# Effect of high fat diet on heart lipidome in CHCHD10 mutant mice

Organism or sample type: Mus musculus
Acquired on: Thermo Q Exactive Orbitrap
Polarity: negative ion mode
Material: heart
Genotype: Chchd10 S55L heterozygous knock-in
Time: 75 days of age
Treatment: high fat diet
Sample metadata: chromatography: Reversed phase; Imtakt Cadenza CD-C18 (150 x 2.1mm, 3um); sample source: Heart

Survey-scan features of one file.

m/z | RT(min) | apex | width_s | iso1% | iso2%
212.5199 | 16.02 | 9.5e4 | 12 | - | -
847.5339 | 16.04 | 4.0e5 | 14 | 51 | 22
212.6427 | 16.04 | 3.7e5 | 14 | - | -
212.8936 | 16.04 | 1.5e5 | 13 | - | -
999.4940 | 16.04 | 1.1e5 | 15 | - | -
991.6396 | 16.04 | 1.1e5 | 10 | - | -
1208.7612 | 16.04 | 9.9e4 | 13 | - | -
1000.4913 | 16.06 | 1.2e5 | 13 | - | -
1056.5447 | 16.06 | 9.0e4 | 9 | - | -
212.7681 | 16.06 | 8.7e4 | 13 | - | -
934.5231 | 16.08 | 4.3e5 | 17 | - | -
981.5226 | 16.08 | 2.7e5 | 14 | - | -
760.4925 | 16.08 | 2.2e5 | 12 | 64 | -
903.5348 | 16.08 | 2.1e5 | 15 | - | -
936.5388 | 16.08 | 1.9e5 | 23 | - | -
834.5664 | 16.08 | 1.6e5 | 14 | 75 | -
1569.0721 | 16.08 | 1.6e5 | 16 | - | -
964.5408 | 16.08 | 1.5e5 | 18 | 81 | -
1483.0995 | 16.08 | 1.1e5 | 7 | - | -
1041.4876 | 16.08 | 8.3e4 | 10 | - | -
843.5326 | 16.10 | 2.7e5 | 14 | - | -
1433.0594 | 16.10 | 1.5e5 | 8 | 71 | -
998.4915 | 16.10 | 1.4e5 | 21 | - | -
733.5036 | 16.12 | 1.5e5 | 13 | 53 | -
813.5279 | 16.12 | 1.4e5 | 17 | - | -
1037.4950 | 16.12 | 1.3e5 | 14 | 88 | -
824.5472 | 16.12 | 8.3e4 | 5 | - | -
808.5353 | 16.14 | 5.3e5 | 13 | 44 | -
814.5608 | 16.14 | 4.7e5 | 15 | - | -
796.5141 | 16.14 | 1.0e5 | 6 | - | -
1002.5058 | 16.14 | 7.5e4 | 9 | - | -
1544.0693 | 16.15 | 5.2e5 | 10 | 118 | -
894.5460 | 16.15 | 4.2e5 | 12 | 62 | 20
866.5468 | 16.15 | 1.8e5 | 13 | - | -
236.1050 | 16.15 | 9.9e4 | 5 | - | -
951.2331 | 16.15 | 8.9e4 | 9 | - | -
945.5667 | 16.17 | 4.3e5 | 14 | - | -
893.5667 | 16.17 | 3.4e5 | 14 | - | -
812.5233 | 16.17 | 2.6e5 | 16 | - | -
1570.0832 | 16.17 | 1.5e5 | 9 | 114 | -
825.5240 | 16.17 | 1.1e5 | 10 | 48 | -
1223.7534 | 16.17 | 9.0e4 | 14 | - | -
970.5170 | 16.17 | 7.8e4 | 9 | - | -
799.5495 | 16.19 | 5.5e5 | 14 | - | -
1481.0605 | 16.19 | 9.2e4 | 7 | - | -
1040.5125 | 16.19 | 7.3e4 | 6 | - | -
1003.5219 | 16.19 | 7.2e4 | 14 | - | -
921.5647 | 16.21 | 3.2e5 | 29 | - | -
1478.0242 | 16.21 | 1.2e5 | 8 | 123 | -
961.5495 | 16.21 | 1.1e5 | 9 | - | -
944.5632 | 16.23 | 5.4e5 | 15 | - | -
977.5380 | 16.23 | 5.4e5 | 12 | 59 | 28
1165.9883 | 16.23 | 1.9e5 | 189 | - | -
946.5685 | 16.23 | 1.7e5 | 12 | - | -
1045.5255 | 16.23 | 1.2e5 | 8 | 54 | -
836.4832 | 16.23 | 1.2e5 | 7 | - | -
868.4640 | 16.23 | 1.2e5 | 12 | - | -
822.4713 | 16.23 | 1.1e5 | 9 | - | -
379.2682 | 16.23 | 6.5e4 | 9 | - | -
993.5116 | 16.23 | 5.4e4 | 9 | - | -
823.4868 | 16.25 | 3.3e5 | 12 | 42 | -
887.5571 | 16.25 | 3.0e5 | 24 | 28 | -
874.4830 | 16.25 | 2.3e5 | 12 | 37 | -
801.5036 | 16.25 | 1.7e5 | 12 | 55 | -
1510.0294 | 16.25 | 1.4e5 | 7 | 75 | 51
1039.5071 | 16.25 | 8.8e4 | 8 | - | -
900.4720 | 16.25 | 7.6e4 | 7 | - | -
1502.0354 | 16.25 | 6.3e4 | 8 | - | -
846.5884 | 16.25 | 6.1e4 | 7 | - | -
936.4530 | 16.25 | 5.7e4 | 6 | - | -
890.4609 | 16.25 | 5.5e4 | 10 | - | -
694.4817 | 16.27 | 3.3e5 | 10 | 32 | -
994.5265 | 16.27 | 1.7e5 | 9 | - | -
1576.0734 | 16.27 | 1.2e5 | 10 | 131 | 64
1012.5500 | 16.27 | 1.1e5 | 10 | 56 | -
833.5113 | 16.27 | 9.1e4 | 8 | - | -
221.1543 | 16.27 | 8.5e4 | 12 | - | -
326.1871 | 16.27 | 7.6e4 | 28 | - | -
960.5376 | 16.27 | 7.6e4 | 8 | - | -
845.5551 | 16.27 | 7.4e4 | 8 | - | -
891.4712 | 16.27 | 6.5e4 | 6 | - | -
1006.5332 | 16.27 | 5.8e4 | 13 | - | -
724.4923 | 16.27 | 5.5e4 | 8 | - | -
1054.5247 | 16.27 | 5.2e4 | 7 | - | -
838.5009 | 16.29 | 6.5e5 | 10 | 53 | -
712.4924 | 16.29 | 4.3e5 | 12 | 49 | 15
855.4914 | 16.29 | 2.2e5 | 8 | 50 | -
1207.7583 | 16.29 | 1.9e5 | 10 | 26 | -
822.5661 | 16.29 | 9.3e4 | 8 | - | -
854.4760 | 16.29 | 7.3e4 | 7 | - | -
837.4888 | 16.29 | 5.6e4 | 8 | - | -
649.9531 | 16.29 | 5.1e4 | 10 | - | -
962.5552 | 16.29 | 4.9e4 | 7 | - | -
906.4883 | 16.31 | 1.8e5 | 7 | 51 | -
784.5145 | 16.31 | 1.3e5 | 13 | 46 | -
922.5720 | 16.31 | 9.9e4 | 12 | - | -
796.4670 | 16.31 | 8.0e4 | 10 | 62 | -
828.4724 | 16.31 | 5.6e4 | 6 | - | -
564.4970 | 16.31 | 5.2e4 | 8 | - | -
802.5564 | 16.31 | 5.1e4 | 7 | - | -
839.5433 | 16.33 | 2.4e5 | 13 | - | -
818.5177 | 16.33 | 1.9e5 | 10 | 71 | -
1441.0775 | 16.33 | 1.5e5 | 10 | 109 | -
767.5183 | 16.33 | 9.4e4 | 10 | 67 | -
650.9496 | 16.33 | 6.9e4 | 18 | - | -
967.5050 | 16.33 | 6.5e4 | 9 | - | -
1473.0799 | 16.35 | 1.9e5 | 8 | 107 | 63
849.5355 | 16.35 | 7.8e4 | 5 | - | -
547.5071 | 16.35 | 7.2e4 | 9 | - | -
560.4760 | 16.35 | 6.4e4 | 9 | - | -
732.4975 | 16.35 | 6.3e4 | 8 | - | -
629.5145 | 16.35 | 4.9e4 | 10 | - | -
832.5435 | 16.37 | 3.9e5 | 9 | 42 | -
805.5251 | 16.37 | 1.8e5 | 9 | - | -
836.5807 | 16.37 | 1.4e5 | 10 | 58 | -
900.5275 | 16.37 | 1.2e5 | 7 | 83 | -
951.5276 | 16.37 | 1.1e5 | 10 | 63 | -
1535.1061 | 16.37 | 9.5e4 | 6 | 59 | -
762.5740 | 16.37 | 7.8e4 | 7 | 45 | -
690.5059 | 16.37 | 6.1e4 | 9 | - | -
831.5274 | 16.39 | 2.6e5 | 9 | - | -
895.4958 | 16.39 | 1.7e5 | 13 | 67 | 43
1454.0968 | 16.39 | 1.1e5 | 8 | - | -
899.5159 | 16.39 | 9.6e4 | 7 | - | -
1541.0714 | 16.39 | 6.9e4 | 6 | - | -
1586.1077 | 16.39 | 6.7e4 | 6 | 106 | -
1440.1045 | 16.39 | 6.5e4 | 6 | - | -
894.5077 | 16.39 | 5.7e4 | 5 | - | -
309.1701 | 16.39 | 5.0e4 | 10 | - | -
902.5918 | 16.41 | 6.5e5 | 13 | 61 | -
1518.1204 | 16.41 | 3.0e5 | 7 | 84 | 47
877.5246 | 16.41 | 3.0e5 | 9 | 55 | -
810.5267 | 16.41 | 3.0e5 | 10 | 59 | -
1553.1272 | 16.41 | 2.2e5 | 12 | 94 | 62
720.4966 | 16.41 | 1.9e5 | 10 | - | -
675.5204 | 16.41 | 1.7e5 | 10 | 37 | -
1467.1215 | 16.41 | 1.5e5 | 6 | 116 | -
906.6149 | 16.41 | 1.3e5 | 12 | 67 | -
888.6459 | 16.41 | 1.1e5 | 8 | - | -
945.5126 | 16.41 | 1.0e5 | 8 | 53 | -
634.8811 | 16.41 | 9.8e4 | 22 | 56 | 58
748.1096 | 16.41 | 6.8e4 | 6 | - | -
1579.1430 | 16.41 | 5.7e4 | 6 | - | -
806.5328 | 16.43 | 1.1e5 | 10 | - | -
1559.0763 | 16.44 | 4.2e5 | 8 | 97 | 49
809.5189 | 16.44 | 3.1e5 | 9 | - | -
835.1778 | 16.44 | 8.7e4 | 8 | - | -
561.4879 | 16.44 | 5.8e4 | 8 | - | -
892.4886 | 16.46 | 2.2e5 | 12 | 64 | -
751.5769 | 16.46 | 2.0e5 | 10 | - | -
918.4799 | 16.48 | 4.6e5 | 9 | - | -
924.4983 | 16.48 | 4.3e5 | 9 | 49 | 33
979.4521 | 16.48 | 3.9e5 | 9 | 51 | -
902.5163 | 16.48 | 3.8e5 | 8 | 49 | -
860.5441 | 16.48 | 3.5e5 | 14 | - | -
919.5060 | 16.48 | 3.5e5 | 8 | 49 | -
872.4860 | 16.48 | 3.1e5 | 9 | 63 | -
975.4564 | 16.48 | 2.2e5 | 6 | 53 | -
559.4729 | 16.48 | 1.8e5 | 27 | - | -
473.2820 | 16.48 | 1.7e5 | 7 | - | -
937.4562 | 16.48 | 1.4e5 | 5 | - | -
833.8988 | 16.48 | 1.3e5 | 8 | - | -
1567.0735 | 16.48 | 1.1e5 | 7 | - | -
721.5015 | 16.48 | 1.1e5 | 12 | - | -
747.4958 | 16.50 | 4.6e5 | 10 | 44 | -
208.6347 | 16.50 | 3.9e5 | 10 | - | -
231.9313 | 16.50 | 2.9e5 | 30 | - | -
694.9943 | 16.50 | 2.4e5 | 42 | - | -
932.5027 | 16.50 | 1.7e5 | 7 | - | -
934.4555 | 16.50 | 1.6e5 | 8 | - | -
772.6081 | 16.50 | 1.3e5 | 8 | - | -
833.8820 | 16.50 | 1.0e5 | 8 | - | -
208.7601 | 16.50 | 9.3e4 | 8 | - | -
265.1475 | 16.50 | 5.1e4 | 10 | - | -
1572.1681 | 16.52 | 5.1e5 | 8 | 95 | 61
249.9776 | 16.52 | 1.5e5 | 8 | - | -
1486.2071 | 16.52 | 1.1e5 | 6 | - | -
1529.1259 | 16.54 | 6.0e5 | 8 | 122 | 44
850.6229 | 16.54 | 5.0e5 | 9 | 45 | -
873.5490 | 16.54 | 4.8e5 | 9 | 51 | -
722.6125 | 16.54 | 3.3e5 | 6 | 46 | -
834.6353 | 16.54 | 3.1e5 | 9 | - | -
799.6286 | 16.54 | 2.4e5 | 8 | 48 | -
936.4541 | 16.54 | 2.1e5 | 10 | - | -
208.8855 | 16.54 | 1.7e5 | 10 | - | -
781.6307 | 16.56 | 5.5e5 | 10 | - | -
1466.9722 | 16.56 | 2.1e5 | 13 | - | -
962.5347 | 16.56 | 1.7e5 | 6 | - | -
207.6351 | 16.56 | 1.5e5 | 5 | - | -
810.5671 | 16.58 | 1.9e5 | 9 | - | -
910.5195 | 16.58 | 1.8e5 | 6 | - | -
759.5182 | 16.60 | 4.1e5 | 11 | 40 | -
1564.2010 | 16.60 | 3.7e5 | 8 | 123 | -
206.6428 | 16.60 | 3.5e5 | 7 | - | -
692.0005 | 16.60 | 3.2e5 | 109 | - | -
956.5191 | 16.60 | 3.0e5 | 7 | - | -
880.5978 | 16.60 | 2.8e5 | 11 | - | -
206.8938 | 16.60 | 1.8e5 | 7 | - | -
671.4653 | 16.62 | 3.5e5 | 7 | - | -
213.8258 | 16.64 | 2.7e5 | 5 | - | -
